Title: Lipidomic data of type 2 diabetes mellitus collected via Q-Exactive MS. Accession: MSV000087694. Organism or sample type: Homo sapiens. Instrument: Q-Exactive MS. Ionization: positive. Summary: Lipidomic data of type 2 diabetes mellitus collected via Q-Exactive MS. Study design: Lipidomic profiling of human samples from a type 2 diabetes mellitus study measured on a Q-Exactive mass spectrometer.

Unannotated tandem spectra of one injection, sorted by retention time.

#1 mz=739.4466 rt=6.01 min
114.9136: 5; 116.9685: 2; 184.0738: 3; 195.0361: 4; 217.0178: 44; 339.2506: 16; 345.1622: 11; 353.2055: 2; 401.2242: 19; 457.2868: 12; 515.2676: 100; 516.2716: 10; 544.4038: 14; 545.4138: 14; 739.4445: 73

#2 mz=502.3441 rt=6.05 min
57.0707: 4; 133.0645: 4; 177.0906: 6; 289.0984: 16; 345.1607: 44; 346.1637: 3; 401.2233: 100; 402.2273: 8; 457.2858: 64; 458.2897: 8; 502.3434: 9

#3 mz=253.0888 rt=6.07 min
59.0611: 100; 92.0214: 5; 108.9267: 30; 116.9681: 53; 126.9371: 5; 132.9628: 8; 150.9560: 4; 168.9835: 23; 193.0027: 3; 195.0359: 48; 211.0294: 3

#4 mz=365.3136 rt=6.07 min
65.0864: 3; 69.0704: 5; 70.0658: 5; 71.0861: 4; 81.0704: 8; 83.0857: 5; 89.0600: 5; 92.0239: 4; 95.0857: 6; 109.1016: 4; 121.1012: 4; 308.3313: 6; 365.3137: 100

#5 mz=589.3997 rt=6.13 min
103.0546: 2; 120.0808: 100; 121.0843: 4; 180.1017: 44; 339.2507: 3; 382.3098: 5; 410.3051: 5

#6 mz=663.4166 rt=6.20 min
86.0969: 4; 116.9680: 62; 184.0730: 28; 195.0359: 100; 196.0388: 5; 217.0177: 15; 327.0772: 7; 383.1410: 7; 439.2023: 6; 469.3278: 19; 470.3302: 2; 495.2694: 11; 551.3251: 4; 607.3923: 7

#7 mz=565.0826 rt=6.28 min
89.0602: 6; 116.9681: 59; 118.9837: 4; 133.0859: 3; 134.9786: 3; 159.0146: 3; 184.8563: 3; 195.0359: 100; 196.0388: 3; 268.9494: 6; 310.9957: 5; 329.0068: 9; 353.0419: 3; 371.0536: 61; 372.0570: 3

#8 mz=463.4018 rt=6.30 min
59.0611: 76; 60.0564: 3; 60.0815: 100; 81.0703: 3; 83.0861: 2; 95.0858: 4; 109.1017: 3; 124.0870: 4; 127.0724: 3; 184.1086: 3; 336.3254: 9; 368.3521: 10; 404.3258: 4

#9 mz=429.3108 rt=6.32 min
165.0907: 7; 376.3177: 7; 377.3208: 4; 390.3336: 100; 391.3371: 46; 392.3404: 14; 429.3108: 19

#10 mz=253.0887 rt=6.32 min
59.0612: 100; 92.0199: 2; 95.0860: 2; 108.9267: 33; 116.9681: 57; 126.9371: 6; 132.9630: 11; 168.9839: 23; 193.0025: 4; 195.0359: 42

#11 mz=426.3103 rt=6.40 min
376.3179: 8; 390.3336: 100; 391.3367: 11; 426.3103: 42

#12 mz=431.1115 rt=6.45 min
59.0609: 2; 60.0815: 3; 69.0705: 2; 95.0858: 3; 116.9681: 100; 134.9786: 8; 152.9890: 3; 174.1484: 6; 195.0359: 76; 237.0825: 73; 238.0856: 3; 413.3408: 3

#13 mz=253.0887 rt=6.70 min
59.0611: 100; 81.0704: 2; 92.0221: 5; 108.9267: 34; 116.9681: 46; 126.9369: 5; 132.9627: 11; 150.9561: 6; 168.9837: 27; 193.0022: 2; 195.0359: 39; 211.0307: 5

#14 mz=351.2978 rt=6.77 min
62.9824: 4; 83.0221: 100; 109.0450: 2; 123.0240: 3; 191.0979: 3; 268.2983: 5; 281.1319: 5; 291.2653: 19; 310.3094: 5; 311.3048: 3; 324.1502: 17; 351.2975: 62

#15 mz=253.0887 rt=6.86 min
59.0611: 100; 67.0548: 4; 81.0705: 5; 82.0737: 3; 95.0859: 3; 108.9267: 18; 116.9681: 43; 126.9370: 3; 132.9627: 5; 150.9558: 2; 168.9836: 13; 195.0359: 47

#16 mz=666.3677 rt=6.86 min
57.0706: 13; 69.0348: 5; 83.0496: 5; 91.0544: 2; 147.1165: 11; 159.0800: 3; 175.0152: 2; 215.1424: 5; 223.0513: 28; 241.0618: 4; 244.9967: 5; 271.2049: 7; 279.1141: 11; 297.1232: 2; 321.0283: 3; 335.1765: 5; 377.0896: 3; 397.0586: 3; 433.1532: 10; 453.1221: 9; 509.1845: 17; 565.2472: 6; 621.3093: 100; 622.3126: 14; 666.3670: 20

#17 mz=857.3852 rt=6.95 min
104.0710: 4; 116.9680: 100; 134.9783: 11; 152.9885: 5; 184.0727: 7; 195.0358: 100; 196.0389: 3; 236.1671: 4; 237.0824: 82; 238.0861: 3

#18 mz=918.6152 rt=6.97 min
69.0352: 4; 83.0495: 4; 92.0193: 4; 147.1168: 12; 215.1429: 3; 223.0515: 17; 241.0618: 3; 244.9971: 5; 254.2838: 4; 279.1134: 6; 298.3109: 100; 298.3459: 21; 299.3132: 8; 377.0913: 3; 433.1521: 10; 453.1237: 7; 509.1840: 9; 565.2493: 5; 621.3098: 88; 622.3117: 15

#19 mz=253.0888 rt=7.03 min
59.0611: 100; 92.0225: 3; 95.0859: 3; 108.9267: 16; 116.9681: 46; 132.9622: 5; 150.9565: 2; 168.9836: 10; 195.0357: 43

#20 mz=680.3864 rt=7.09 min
57.0707: 3; 59.0611: 100; 60.0815: 43; 223.0514: 9; 279.1144: 4; 433.1517: 2; 453.1247: 3; 509.1851: 7; 565.2474: 3; 621.3096: 27; 622.3127: 3; 680.3829: 7

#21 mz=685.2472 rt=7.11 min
55.0549: 2; 57.0706: 3; 59.0611: 5; 83.0499: 10; 117.0099: 12; 159.0208: 2; 165.0308: 10; 299.0248: 3; 315.0558: 2; 317.0355: 17; 333.0652: 13; 351.0790: 12; 353.1882: 2; 361.0898: 1; 369.0674: 2; 371.1956: 1; 399.0797: 3; 419.1610: 2; 428.3587: 1; 491.3684: 1; 625.3326: 12; 626.3282: 2; 643.2911: 34; 644.2950: 20; 645.3072: 55; 685.2468: 100

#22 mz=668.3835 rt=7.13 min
55.0551: 3; 57.0707: 12; 75.0000: 5; 83.0497: 48; 117.0101: 100; 135.0204: 4; 147.0202: 14; 147.0802: 5; 147.1167: 8; 159.0202: 20; 165.0309: 18; 210.9915: 3; 211.0515: 8; 215.0827: 7; 223.0510: 3; 229.0022: 5; 305.0337: 3; 323.1780: 4; 331.0857: 6; 353.1866: 7; 361.0956: 23; 371.1956: 3; 387.1475: 6; 417.1584: 49; 418.1613: 4; 622.3120: 6; 623.3252: 97; 624.3289: 13

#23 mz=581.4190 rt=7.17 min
57.0707: 7; 59.0611: 9; 60.0815: 15; 159.0318: 3; 242.1054: 10; 243.0890: 9; 252.0895: 3; 326.1623: 26; 546.3824: 3; 564.3918: 100; 565.3953: 11

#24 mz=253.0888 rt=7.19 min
57.0706: 2; 59.0611: 100; 92.0205: 3; 95.0860: 2; 108.9268: 33; 116.9681: 43; 126.9369: 5; 132.9630: 9; 168.9838: 21; 195.0359: 42

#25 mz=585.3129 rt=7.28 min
58.0659: 9; 116.9681: 65; 134.9783: 3; 140.1429: 8; 152.9893: 2; 195.0359: 100; 333.2779: 2; 445.3994: 2; 472.4130: 3

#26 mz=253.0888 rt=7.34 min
59.0612: 100; 67.0550: 5; 81.0704: 4; 92.0198: 4; 95.0858: 5; 108.9267: 33; 116.9681: 53; 126.9371: 6; 132.9628: 8; 150.9553: 4; 168.9839: 21; 193.0029: 5; 195.0359: 41

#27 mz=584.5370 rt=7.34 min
58.0659: 41; 64.9493: 5; 73.0290: 3; 89.0601: 2; 116.9681: 58; 134.9785: 2; 140.1431: 24; 195.0358: 82; 209.1509: 6; 333.2753: 8; 348.2857: 3; 359.2903: 4; 445.4006: 9; 471.4156: 3; 472.4113: 12; 584.5364: 100

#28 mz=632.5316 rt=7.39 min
92.0216: 3; 116.9682: 10; 195.0358: 10; 237.0827: 10; 396.4558: 100; 397.4597: 10; 438.3568: 3

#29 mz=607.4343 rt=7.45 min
57.0706: 16; 58.0659: 4; 59.0611: 4; 69.0706: 4; 81.0704: 3; 83.0861: 3; 87.0807: 3; 89.0602: 12; 92.0192: 3; 109.1016: 2; 116.1070: 3; 116.9680: 7; 133.0860: 3; 159.0314: 3; 195.0354: 12; 217.0174: 53; 242.1047: 20; 243.0884: 16; 301.1394: 2; 326.1622: 93; 327.1654: 3; 361.1891: 3; 413.2653: 24; 414.2652: 4; 516.3374: 2; 590.4078: 100; 591.4227: 12

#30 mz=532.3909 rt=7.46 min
57.0707: 4; 59.0611: 100; 60.0815: 38; 249.0669: 21; 305.1296: 37; 306.1316: 2; 361.1919: 74; 362.1954: 5; 417.2544: 29; 418.2561: 2; 473.3172: 59; 474.3204: 5; 532.3906: 9

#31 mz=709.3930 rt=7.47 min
116.9680: 100; 134.9783: 8; 152.9888: 5; 195.0358: 87; 196.0388: 2; 237.0824: 90; 238.0859: 2

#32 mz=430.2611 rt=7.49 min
59.0611: 22; 60.0813: 8; 85.0654: 3; 104.0528: 3; 116.9680: 47; 134.9782: 3; 164.0741: 2; 195.0359: 41; 237.0824: 35; 268.2988: 10; 287.8236: 2; 311.3055: 9; 358.3075: 100; 359.3105: 5; 394.2872: 4; 430.2604: 42

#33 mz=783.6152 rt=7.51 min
57.0706: 6; 86.0968: 3; 184.0729: 15; 195.0357: 3; 249.0669: 32; 305.1295: 55; 306.1338: 4; 361.1919: 100; 362.1950: 11; 417.2545: 39; 418.2586: 5; 473.3169: 68; 474.3190: 9

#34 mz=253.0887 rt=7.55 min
59.0612: 100; 92.0238: 7; 108.9267: 47; 116.9681: 56; 126.9369: 9; 132.9627: 12; 150.9559: 7; 150.9738: 2; 168.9839: 30; 195.0360: 42; 211.0310: 6

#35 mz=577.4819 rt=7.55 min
55.0550: 17; 57.0706: 19; 67.0549: 50; 69.0705: 64; 79.0546: 16; 81.0704: 100; 83.0859: 43; 92.0214: 26; 93.0702: 37; 95.0860: 94; 97.0655: 12; 97.1015: 35; 103.0870: 21; 107.0858: 31; 109.1015: 31; 111.1169: 20; 119.0858: 31; 121.1013: 49; 123.1170: 24; 135.1167: 23; 139.1115: 20; 147.1167: 11; 279.2324: 33; 353.2653: 10; 391.3546: 19; 541.4605: 28; 559.4725: 87; 577.4741: 84

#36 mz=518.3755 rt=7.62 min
57.0707: 5; 95.0854: 2; 188.0705: 3; 249.0665: 27; 305.1294: 52; 306.1341: 3; 361.1919: 100; 362.1948: 8; 417.2547: 40; 418.2612: 5; 473.3172: 70; 474.3214: 9; 518.3780: 10

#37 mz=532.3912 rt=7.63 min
57.0706: 7; 59.0611: 100; 60.0815: 39; 100.1124: 6; 120.0807: 3; 249.0669: 23; 305.1294: 43; 361.1917: 78; 361.2377: 2; 362.1943: 5; 417.2551: 27; 473.3171: 60; 474.3187: 6; 532.3891: 11

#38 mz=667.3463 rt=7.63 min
116.9680: 56; 195.0359: 100; 217.0174: 17; 473.3583: 14; 621.3095: 2

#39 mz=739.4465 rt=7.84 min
92.0201: 2; 217.0173: 4; 265.1768: 15; 545.4167: 100; 546.4194: 14

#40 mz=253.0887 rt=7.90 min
59.0611: 100; 108.9268: 35; 116.9681: 43; 126.9366: 6; 132.9626: 9; 150.9556: 4; 168.9837: 21; 193.0030: 2; 195.0359: 45; 211.0311: 2

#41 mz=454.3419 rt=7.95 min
59.0611: 4; 71.0862: 3; 89.0600: 3; 189.0154: 3; 301.1402: 9; 404.3496: 3; 413.2657: 100; 414.2686: 11; 418.3648: 64; 419.3669: 4; 454.3416: 33

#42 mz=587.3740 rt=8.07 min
92.0189: 5; 92.0249: 3; 116.9680: 24; 195.0361: 26; 196.0393: 9; 217.0176: 100; 218.0210: 2; 393.0352: 31; 393.3451: 19; 394.0387: 3

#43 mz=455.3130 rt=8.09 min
57.0707: 8; 89.0602: 4; 92.0244: 5; 111.0440: 5; 114.1095: 5; 203.2468: 5; 301.1427: 6; 384.3029: 8; 413.2648: 100; 414.2698: 45

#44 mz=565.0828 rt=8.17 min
89.0602: 6; 116.9681: 60; 118.9837: 3; 133.0859: 2; 134.9785: 3; 159.0148: 2; 184.8560: 4; 195.0359: 100; 196.0390: 3; 268.9490: 7; 310.9960: 5; 329.0071: 9; 353.0440: 2; 371.0536: 53; 372.0569: 3

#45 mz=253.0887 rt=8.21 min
59.0611: 100; 92.0199: 4; 95.0857: 3; 108.9267: 27; 116.9680: 40; 126.9372: 6; 132.9630: 8; 168.9836: 23; 193.0026: 4; 195.0358: 44; 211.0296: 3

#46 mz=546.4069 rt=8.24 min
57.0707: 4; 59.0611: 100; 60.0815: 23; 83.0862: 4; 100.1124: 29; 116.9681: 6; 195.0356: 7; 263.0826: 25; 319.1453: 42; 320.1504: 3; 375.2078: 76; 376.2115: 8; 431.2703: 28; 432.2775: 3; 487.3330: 56; 488.3376: 8; 546.4126: 7

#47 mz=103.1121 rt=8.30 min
53.0030: 35; 55.0184: 3; 58.0659: 20; 59.0499: 6; 60.0451: 17; 60.0532: 3; 60.0815: 16; 61.0292: 100; 67.9898: 5; 72.0815: 8; 74.0970: 39; 75.1002: 4; 84.0812: 4; 86.0604: 3; 92.0205: 5

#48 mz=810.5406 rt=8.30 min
60.0814: 4; 86.0969: 19; 124.9997: 10; 184.0731: 100; 185.0763: 2; 810.5400: 10

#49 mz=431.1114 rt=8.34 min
57.0705: 2; 59.0611: 7; 60.0815: 8; 71.0860: 2; 85.0652: 2; 116.9681: 100; 134.9783: 8; 152.9889: 2; 195.0358: 99; 196.0392: 2; 237.0825: 75; 263.0818: 3; 268.2979: 12; 311.3058: 3; 319.1448: 4; 375.2083: 4

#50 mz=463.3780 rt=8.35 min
57.0707: 16; 67.0547: 29; 69.0704: 29; 71.0860: 40; 79.0547: 8; 81.0706: 29; 85.1018: 11; 93.0703: 14; 95.0859: 36; 97.1016: 8; 107.0857: 32; 109.1013: 46; 119.0854: 14; 121.1014: 9; 131.0854: 9; 145.1013: 9; 149.0228: 10; 149.1315: 7; 161.1308: 7; 283.1290: 8; 319.2662: 9; 389.3401: 10; 413.3406: 32; 426.7842: 8; 427.3582: 14; 445.3684: 60; 446.3703: 9; 463.3762: 100

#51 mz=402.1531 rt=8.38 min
69.0454: 3; 69.0703: 2; 70.0531: 20; 83.0608: 13; 89.0600: 3; 91.0549: 3; 92.0215: 11; 105.0701: 4; 108.0810: 3; 111.1398: 3; 118.0653: 5; 148.1882: 2; 173.0208: 11; 188.0685: 4; 200.0681: 4; 212.0682: 12; 216.0635: 9; 229.0938: 5; 241.0948: 15; 257.0898: 4; 262.0822: 3; 267.0725: 3; 271.1558: 3; 331.1296: 3; 359.1309: 3; 374.1469: 100; 375.1512: 5; 402.1530: 18
